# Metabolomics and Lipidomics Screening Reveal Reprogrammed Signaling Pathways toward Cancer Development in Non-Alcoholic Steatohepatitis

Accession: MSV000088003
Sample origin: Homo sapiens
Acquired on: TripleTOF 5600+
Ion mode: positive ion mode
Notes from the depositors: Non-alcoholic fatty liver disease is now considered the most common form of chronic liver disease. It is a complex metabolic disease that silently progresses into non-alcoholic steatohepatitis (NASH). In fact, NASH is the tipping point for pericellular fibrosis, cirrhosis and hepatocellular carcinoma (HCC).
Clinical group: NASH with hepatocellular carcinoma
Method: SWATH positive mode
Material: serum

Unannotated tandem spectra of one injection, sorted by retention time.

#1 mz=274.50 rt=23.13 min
VS (over 50%)	149.0243
M (4 to 15%)	67.0546,81.0699,93.0704,95.0844,109.1007,121.0282,133.1023,137.1338,147.1156,150.0258,161.1345,205.0907,243.2067,245.2254,251.1997,263.2391,270.2835

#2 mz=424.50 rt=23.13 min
VS (over 50%)	403.3502,405.3687,409.3425,411.2668
S (15 to 50%)	121.1072,135.0763,185.1126,195.1361,341.0125,343.0023,387.3234,401.3381,407.3285,408.3431,413.3393,415.3527,419.3547
M (4 to 15%)	137.0909

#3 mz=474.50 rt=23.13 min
VS (over 50%)	405.3604,415.3618,423.3638,445.1149,451.3667,459.3792,461.3701,462.3796,463.3444,471.4050
S (15 to 50%)	251.2020,425.3449,433.3616,439.3512,455.3274,457.3940,459.4330,464.3396

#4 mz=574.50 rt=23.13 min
VS (over 50%)	557.4709,558.4614,560.5048
S (15 to 50%)	217.2022,279.2362,401.3418,439.3068,461.3638,550.4565,559.4955,561.4514
M (4 to 15%)	83.0867,171.1026,299.2447,386.3457,435.3582,439.3690,565.4774

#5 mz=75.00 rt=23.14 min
VS (over 50%)	60.0433
S (15 to 50%)	59.0478,61.0401
M (4 to 15%)	51.0239,53.0386,55.0537,56.0485,58.0273,65.0386,69.0435,70.0632,72.0422,72.0796
W (up to 4%)	50.0154,52.0345

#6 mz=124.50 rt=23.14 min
VS (over 50%)	65.0381,72.0805,77.0378,93.0576,107.0745,108.0796,109.0109,109.0759,122.0951
S (15 to 50%)	51.0220,59.0495,60.0451,67.0511,73.0651,106.0644,114.0910,120.0804,121.0819

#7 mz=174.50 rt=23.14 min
VS (over 50%)	158.1538
S (15 to 50%)	149.0255
M (4 to 15%)	57.0686,93.0618,95.0854,102.0899,130.0647,135.1070,150.0308,152.1400,156.0790,157.0840,158.0998,159.1556,161.1373,163.1146,170.0990,172.0997

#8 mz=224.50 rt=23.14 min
VS (over 50%)	149.0247,189.1636,197.1898,205.1594,207.1743
S (15 to 50%)	67.0548,81.0697,93.0698,95.0851,121.1036,133.1023,135.1170,145.1063,147.1176,161.1354,163.1472,206.1586,220.1844

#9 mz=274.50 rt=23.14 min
VS (over 50%)	149.0227
S (15 to 50%)	270.2781
M (4 to 15%)	81.0702,95.0856,107.0861,109.1033,121.1000,133.1016,150.0262,161.1314,165.1259,189.1648,195.1400,205.0833,245.2272,254.2543,263.2321,265.2198

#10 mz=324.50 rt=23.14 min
VS (over 50%)	217.1726,241.1727,282.2523,307.2307,320.2538
S (15 to 50%)	98.9844,119.0841,147.0814,199.1700,205.1469,219.0580,233.1695,251.2367,255.1222,291.2043,299.2441,313.2673,317.2527

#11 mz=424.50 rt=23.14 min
VS (over 50%)	401.3452,403.3634,409.3260,413.3459,415.3735
S (15 to 50%)	73.0484,223.0564,275.2867,341.0225,369.3483,385.3083,393.2520,407.3266,416.3573,417.3665,419.3163,419.3517,421.3458

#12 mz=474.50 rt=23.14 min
VS (over 50%)	433.3632,441.3667,449.3676,451.3664,459.3774,461.3839
S (15 to 50%)	199.1655,307.2561,327.2662,415.3589,417.3809,439.3572,445.1055,460.3871,463.4005,468.3978,469.4159,471.3947

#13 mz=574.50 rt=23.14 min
VS (over 50%)	557.4510,558.4570,559.4680
S (15 to 50%)	449.3584,523.4253,555.4407,556.4435,559.3749,562.4083
M (4 to 15%)	279.2292,293.2477,385.3351,461.3789,539.4455,540.4322,561.3840,563.4362,565.4493

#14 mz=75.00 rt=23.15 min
VS (over 50%)	60.0429
S (15 to 50%)	59.0525
M (4 to 15%)	51.0212,52.0334,53.0374,56.0470,61.0377,69.0432,70.0627,72.0800
W (up to 4%)	55.0529,58.0279,58.0639,72.0449

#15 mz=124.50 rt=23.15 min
VS (over 50%)	59.0501,60.0453,65.0383,77.0375,93.0589,106.0649,107.0726,108.0790,109.0102,122.0959
S (15 to 50%)	67.0462,72.0815,73.0634,80.0516,91.0555,92.0496,114.0914,120.0806

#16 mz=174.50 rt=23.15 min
VS (over 50%)	158.1546
M (4 to 15%)	73.0644,93.0574,102.0912,117.0638,121.1042,133.0959,135.1152,143.0718,149.0256,155.0855,156.0775,157.0843,158.0955,159.1570,161.1335,170.0968,172.1051

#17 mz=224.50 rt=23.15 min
VS (over 50%)	149.0257,205.1617,207.1757
S (15 to 50%)	67.0553,81.0714,95.0837,109.1008,121.1029,133.1015,145.0980,149.1332,163.1488,189.1647,197.1920,203.1461,219.1727,220.1794,221.1600

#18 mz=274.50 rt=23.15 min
VS (over 50%)	149.0232
S (15 to 50%)	81.0693,270.2781
M (4 to 15%)	55.0538,67.0536,95.0851,109.1021,123.1165,133.0961,150.0273,171.0999,189.1623,195.1404,205.0873,221.2273,245.2260,251.1987,263.2377

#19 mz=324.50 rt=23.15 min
VS (over 50%)	263.2325,281.2441
S (15 to 50%)	69.0664,98.9848,133.0983,153.1195,197.9179,282.2441,310.2985,315.2285,316.2674,322.2426
M (4 to 15%)	81.0676,135.1103,207.1658,213.1849,295.2438,313.2532

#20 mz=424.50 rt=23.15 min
VS (over 50%)	265.2176,391.3607,401.3363,403.3633,405.3783,406.3841,413.3466,419.3555
S (15 to 50%)	121.0997,171.1239,195.1335,319.2632,407.3469,408.3279,411.2746,415.3617,417.3571,421.3429

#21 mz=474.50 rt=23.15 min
VS (over 50%)	429.0802,459.3818,469.3811
S (15 to 50%)	313.2659,415.3616,417.3723,432.3804,441.3713,443.3673,445.3472,446.3429,451.3664,457.3900,460.3910,461.3752,463.3288,465.3673,467.3808

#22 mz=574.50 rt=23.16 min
VS (over 50%)	557.4527,558.4617
S (15 to 50%)	185.1254,305.2410,559.4617,563.4276,565.4437
M (4 to 15%)	125.0993,203.1487,245.2227,389.3513,399.3178,539.4182,550.4553,555.4365,560.4686,561.3832,562.3875

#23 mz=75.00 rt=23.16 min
VS (over 50%)	60.0447
S (15 to 50%)	59.0504,69.0450
M (4 to 15%)	53.0399,58.0615,61.0418,70.0631,72.0460
W (up to 4%)	50.0164,51.0235,65.0375

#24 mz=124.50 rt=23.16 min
VS (over 50%)	59.0498,60.0453,65.0398,73.0652,77.0392,106.0672,108.0838,109.0115,122.0966
S (15 to 50%)	57.0609,67.0535,72.0812,92.0506,93.0592,100.0780,114.0912,119.0597,120.0815

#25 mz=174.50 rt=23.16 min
VS (over 50%)	158.1536
S (15 to 50%)	170.0957
M (4 to 15%)	57.0702,73.0644,93.0577,102.0908,119.0838,131.0724,133.0869,135.1011,149.0226,152.0708,152.1423,156.0835,158.0966,159.1561,161.1272,172.1014

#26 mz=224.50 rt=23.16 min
VS (over 50%)	149.0234,189.1662,205.1564,207.1713
S (15 to 50%)	81.0698,93.0701,95.0847,119.0892,121.0968,137.0998,161.1341,165.1684,181.1240,197.1902,203.1529,217.1038,219.1689,220.1728

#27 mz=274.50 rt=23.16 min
VS (over 50%)	149.0218
S (15 to 50%)	81.0693,263.2334,270.2776
M (4 to 15%)	57.0696,67.0532,69.0697,95.0855,123.1143,133.1040,137.1311,147.1161,150.0258,161.1304,205.0847,207.1643,245.2273,256.2971

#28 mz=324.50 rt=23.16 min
VS (over 50%)	132.0873,133.0825,155.1451,215.0302,263.2427,279.2404,282.2568,287.1875,310.2239,310.3117,319.2480,321.1331
S (15 to 50%)	135.1152,147.1157,177.1660,185.1269,264.2426,281.2475

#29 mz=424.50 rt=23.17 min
VS (over 50%)	391.3574,401.3478,403.3639,405.3741,407.3725,413.3365,415.3443,419.3243
S (15 to 50%)	121.1044,133.1002,149.0835,279.2323,341.0340,387.3268,399.3319,402.3119,411.2610,413.2854

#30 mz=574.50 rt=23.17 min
VS (over 50%)	557.4606,558.4592
S (15 to 50%)	505.4462,555.4197,561.4367
M (4 to 15%)	119.0859,185.1122,305.2469,367.3236,463.3744,559.4655
W (up to 4%)	245.2271

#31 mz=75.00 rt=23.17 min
VS (over 50%)	60.0430
S (15 to 50%)	59.0492
M (4 to 15%)	51.0244,53.0017,53.0387,55.0533,56.0488,61.0374,69.0443,70.0632,72.0787
W (up to 4%)	65.0387

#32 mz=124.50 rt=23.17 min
VS (over 50%)	59.0489,60.0432,65.0390,72.0796,73.0639,77.0392,79.0539,93.0568,106.0627,107.0713,108.0783,109.0109,114.0910,122.0966
S (15 to 50%)	91.0524,94.0631,120.0840,121.0897

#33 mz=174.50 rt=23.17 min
VS (over 50%)	158.1526
S (15 to 50%)	135.1093,149.0229
M (4 to 15%)	57.0699,81.0686,93.0620,102.0911,133.1005,143.0679,152.1434,158.0971,159.0961,159.1560,161.1302,163.0385,163.1463,170.0943,172.1035

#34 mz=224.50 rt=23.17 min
VS (over 50%)	149.0230,189.1637,205.1597,207.1731
S (15 to 50%)	81.0721,107.0854,119.0847,129.0677,133.0997,135.1179,163.1492,165.1612,197.1875,200.1319,204.1261,217.1016,219.1699,220.1772

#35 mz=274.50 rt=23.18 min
VS (over 50%)	149.0234
S (15 to 50%)	81.0688,179.1395,245.2286,263.2347,270.2814
M (4 to 15%)	67.0545,83.0866,95.0843,121.0996,123.1154,135.1121,150.0277,151.1454,173.1340,251.1978,256.3018,269.2180

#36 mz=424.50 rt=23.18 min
VS (over 50%)	389.3407,405.3683,417.3549
S (15 to 50%)	125.0915,161.1291,173.1235,201.1287,257.1809,393.2539,393.3491,401.3341,403.3571,404.3141,406.3556,409.3216,415.3614,419.3653,421.3313

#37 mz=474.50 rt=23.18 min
VS (over 50%)	429.0906,441.3594,460.3979
S (15 to 50%)	415.3444,423.3623,432.3569,433.4117,451.3583,459.3764,459.4188,467.3897
M (4 to 15%)	119.0828,221.1511,281.2428,364.3120,433.3636,457.3597
W (up to 4%)	81.0664

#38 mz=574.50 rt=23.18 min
VS (over 50%)	433.3382,557.4518,558.4417,559.3759
S (15 to 50%)	211.1443,279.2357,339.2563,373.3378,401.3805,521.4262,557.4865
M (4 to 15%)	135.0808,173.1328,539.4444,549.4683,555.4564

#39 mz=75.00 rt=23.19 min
VS (over 50%)	60.0434
S (15 to 50%)	59.0480,61.0378
M (4 to 15%)	50.0173,53.0377,56.0490,58.0638,59.0611,69.0440,70.0635,72.0432,72.0809

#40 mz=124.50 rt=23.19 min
VS (over 50%)	65.0387,72.0799,93.0557,108.0800,109.0112,122.0966
S (15 to 50%)	51.0246,59.0484,60.0443,73.0659,77.0365,79.0531,92.0469,100.0701,103.0547,106.0616,107.0737,109.0742

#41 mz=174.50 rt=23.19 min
VS (over 50%)	158.1542
M (4 to 15%)	57.0692,73.0651,81.0706,95.0846,102.0902,130.0658,133.0824,135.1012,149.0199,150.1214,152.1426,156.0764,158.0954,159.1581,168.0767,170.0961,172.1009

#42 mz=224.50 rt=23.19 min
VS (over 50%)	149.0246,189.1628,205.1587,207.1751
S (15 to 50%)	81.0700,93.0707,95.0846,107.0831,109.1004,119.0869,133.0991,135.1175,147.1182,149.1333,173.0833,177.0571,220.1815,221.1979

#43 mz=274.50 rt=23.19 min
VS (over 50%)	149.0239
S (15 to 50%)	147.1187,245.2323,263.2396
M (4 to 15%)	67.0545,81.0682,95.0845,123.1174,137.1313,149.1301,150.0250,151.1498,205.0894,207.1809,219.2104,225.1816,251.1840,270.2793

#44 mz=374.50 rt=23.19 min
VS (over 50%)	363.2796,363.3107,368.3220
S (15 to 50%)	89.0575,95.0834,143.0869,149.0251,175.0560,177.1625,213.1625,259.1691,317.2407,325.2568,352.2840,355.0806,361.2598,367.3569
M (4 to 15%)	57.0684

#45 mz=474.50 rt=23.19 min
VS (over 50%)	459.3676
S (15 to 50%)	247.1975,391.3471,429.0831,431.3500,441.3515,461.3500,467.3510,467.3860
M (4 to 15%)	135.1203,177.1268,199.1473,199.1692,263.1584,347.2684,442.3756,443.3267,463.3511

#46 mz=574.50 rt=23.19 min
VS (over 50%)	557.4522,558.4605
S (15 to 50%)	561.3960
M (4 to 15%)	221.0842

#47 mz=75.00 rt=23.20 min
VS (over 50%)	60.0431
S (15 to 50%)	61.0392,69.0434
M (4 to 15%)	51.0240,53.0375,55.0547,59.0478,59.0580,70.0626,72.0428,72.0788
W (up to 4%)	62.0464

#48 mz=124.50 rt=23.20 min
VS (over 50%)	73.0656,108.0817,122.0966
S (15 to 50%)	59.0499,60.0456,65.0377,72.0819,77.0385,81.0684,93.0596,94.0598,106.0687,107.0719,109.0108,109.0737,111.0811,114.0928,120.0805

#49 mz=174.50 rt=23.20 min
VS (over 50%)	158.1543
S (15 to 50%)	102.0911,158.0981
M (4 to 15%)	57.0692,93.0562,107.0811,135.1037,149.0228,150.1235,151.1197,152.1403,156.0828,159.1595,161.1292,164.1391,169.0831,170.0977,172.1012

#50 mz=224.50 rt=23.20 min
VS (over 50%)	149.0239,205.1612,207.1760
S (15 to 50%)	67.0547,81.0704,91.0538,93.0697,95.0869,105.0709,119.0853,133.1028,147.1180,163.1480,189.1696,197.1917,209.1847,217.1097,219.1750

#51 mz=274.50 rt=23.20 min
VS (over 50%)	149.0238
S (15 to 50%)	81.0694,245.2276,263.2382
M (4 to 15%)	57.0695,67.0540,69.0685,95.0853,109.0980,121.1005,123.1167,137.1329,141.1264,150.0281,185.1548,233.1964,261.2202,270.2811

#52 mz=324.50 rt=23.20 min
VS (over 50%)	281.2555,310.3083
S (15 to 50%)	95.0857,111.1142,123.1159,135.0858,135.1158,152.0590,245.2222,246.2324,263.2317,271.1609,282.2459,293.2845,301.1311,311.3099,317.1242,320.2992

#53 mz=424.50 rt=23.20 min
VS (over 50%)	417.3433
S (15 to 50%)	389.3410,391.3554,403.3579,405.3720,409.3196,415.3662
M (4 to 15%)	83.0853,177.1719,217.1646,419.3402

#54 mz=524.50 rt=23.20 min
VS (over 50%)	503.4114,505.4260
S (15 to 50%)	147.0655,467.3938,485.3860,495.4066,501.3852,501.4295,504.4128,506.4320,520.4103,521.4192
M (4 to 15%)	111.0522,283.0411,367.3662,415.0337,417.0558,522.4502

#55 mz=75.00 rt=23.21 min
VS (over 50%)	60.0428
S (15 to 50%)	59.0529
M (4 to 15%)	55.0531,58.0627,61.0396,69.0481,70.0636,72.0789
W (up to 4%)	53.0367,54.0348,58.0296

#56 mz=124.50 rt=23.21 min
VS (over 50%)	60.0450,65.0380,72.0805,77.0380,93.0574,108.0832,109.0105,120.0759,122.0967
S (15 to 50%)	51.0231,59.0491,73.0657,81.0728,91.0561,95.0583,106.0650,107.0748,121.0863

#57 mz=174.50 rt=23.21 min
VS (over 50%)	158.1549
S (15 to 50%)	152.1441,172.0996
M (4 to 15%)	57.0702,73.0661,102.0915,109.1001,117.0579,119.0834,135.1094,145.0788,149.0256,156.0829,157.0822,158.0942,159.1577,163.0407,170.0939

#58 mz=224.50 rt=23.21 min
VS (over 50%)	149.0241,189.1652,205.1595,207.1738
S (15 to 50%)	95.0859,123.1198,131.0903,133.1042,147.1189,148.1111,149.1342,175.1470,177.0598,197.1898,207.0398,208.1771,217.1112,220.1780

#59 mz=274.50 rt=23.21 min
VS (over 50%)	149.0230
S (15 to 50%)	95.0855,263.2365
M (4 to 15%)	67.0533,69.0700,81.0698,107.0842,119.0858,121.0986,135.1198,141.0980,147.1160,150.0254,189.1609,245.2281,247.2151,264.2357,270.2727

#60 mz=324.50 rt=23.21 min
VS (over 50%)	275.2738,310.3125
S (15 to 50%)	81.0726,83.0830,125.1303,133.0892,149.1371,171.1375,259.1963,264.2269,278.2127,282.2505,283.2574,300.2631,306.2300,311.3074
M (4 to 15%)	97.1024,109.1054

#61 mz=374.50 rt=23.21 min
VS (over 50%)	355.0579
S (15 to 50%)	95.0855,129.0634,161.1220,167.1101,265.1942,353.2625,372.3102
M (4 to 15%)	67.0479,83.0519

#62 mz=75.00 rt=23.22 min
VS (over 50%)	60.0447
S (15 to 50%)	53.0360,59.0630,73.0603
M (4 to 15%)	51.0218,52.0305,56.0491,57.0616,59.0520,59.0782,70.0685,72.0817
W (up to 4%)	50.0131,58.0660,65.0363,70.0444,72.0441

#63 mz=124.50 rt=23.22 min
VS (over 50%)	59.0490,60.0440,65.0368,72.0783,73.0657,93.0551,108.0808,109.0080,114.0891,120.0801,122.0951
S (15 to 50%)	51.0223,80.0490,81.0680,103.0526,106.0616,107.0732,109.0761

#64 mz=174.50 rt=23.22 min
VS (over 50%)	158.1542
S (15 to 50%)	102.0903,163.1248,170.0949
M (4 to 15%)	57.0687,93.0590,121.0979,128.0604,135.1052,143.0745,147.1159,149.0220,149.0682,150.0388,152.1459,158.1013,159.1583,169.0746

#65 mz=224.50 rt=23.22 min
VS (over 50%)	189.1656,207.1750
S (15 to 50%)	67.0546,81.0683,91.0536,95.0866,129.0719,133.1014,135.1179,147.1207,149.0230,149.1321,159.0679,163.1466,197.1935,204.1420,205.1586,220.1881

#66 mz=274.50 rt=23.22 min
VS (over 50%)	149.0220
S (15 to 50%)	81.0686,95.0838,123.1158,133.0994,245.2206,263.2343,270.2753
M (4 to 15%)	57.0697,67.0530,69.0690,121.0982,137.1267,150.0238,155.1421,179.1432,221.2060,264.2365

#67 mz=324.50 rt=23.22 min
VS (over 50%)	245.2186,281.2414,310.3118
S (15 to 50%)	69.0706,133.0982,151.1461,246.2337,259.2031,263.2351,264.2361,275.2152,275.2691,279.2336,282.2634,312.3696
M (4 to 15%)	123.1125,174.9906,311.3112

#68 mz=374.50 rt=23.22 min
VS (over 50%)	341.2995
S (15 to 50%)	123.1151,149.0260
M (4 to 15%)	87.0486,121.1010,155.0849,370.2693

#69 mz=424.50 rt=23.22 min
VS (over 50%)	399.3079,403.3511,405.3794
S (15 to 50%)	81.0696,121.0979,133.0973,261.2534,347.2971,395.3094,401.3499,405.3347,406.3491,415.3557,421.3405
M (4 to 15%)	107.0851,407.3188,408.3142,413.3434

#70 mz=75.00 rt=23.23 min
VS (over 50%)	60.0432
S (15 to 50%)	59.0488,61.0384
M (4 to 15%)	52.0293,53.0368,56.0526,69.0456
W (up to 4%)	58.0281,64.0173,65.0352,70.0632

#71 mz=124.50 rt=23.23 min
VS (over 50%)	60.0445,72.0801,73.0644,122.0972
S (15 to 50%)	59.0486,65.0394,77.0385,79.0549,80.0509,93.0595,100.0746,106.0644,107.0697,108.0814,109.0118,109.0801,114.0928,118.0616

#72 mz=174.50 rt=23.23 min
VS (over 50%)	158.1548
M (4 to 15%)	57.0708,93.0653,102.0921,135.1149,149.0247,149.1202,150.0274,152.1417,155.0846,157.0882,158.1007,159.0958,159.1570,161.1268,170.0960,171.1025,172.1023

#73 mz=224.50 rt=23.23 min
VS (over 50%)	149.0210,207.1720
S (15 to 50%)	55.0525,67.0526,81.0694,95.0848,107.0846,119.0847,123.1157,137.0946,145.0995,161.1299,173.0849,189.1643,197.1908,205.1598,205.1902,210.1890

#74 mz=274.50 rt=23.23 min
VS (over 50%)	149.0204
S (15 to 50%)	81.0691
M (4 to 15%)	67.0525,95.0842,109.0996,123.1148,133.1013,135.1152,137.1269,147.1122,161.1320,169.1100,175.1453,177.1585,179.1735,209.1647,245.2282,263.2349
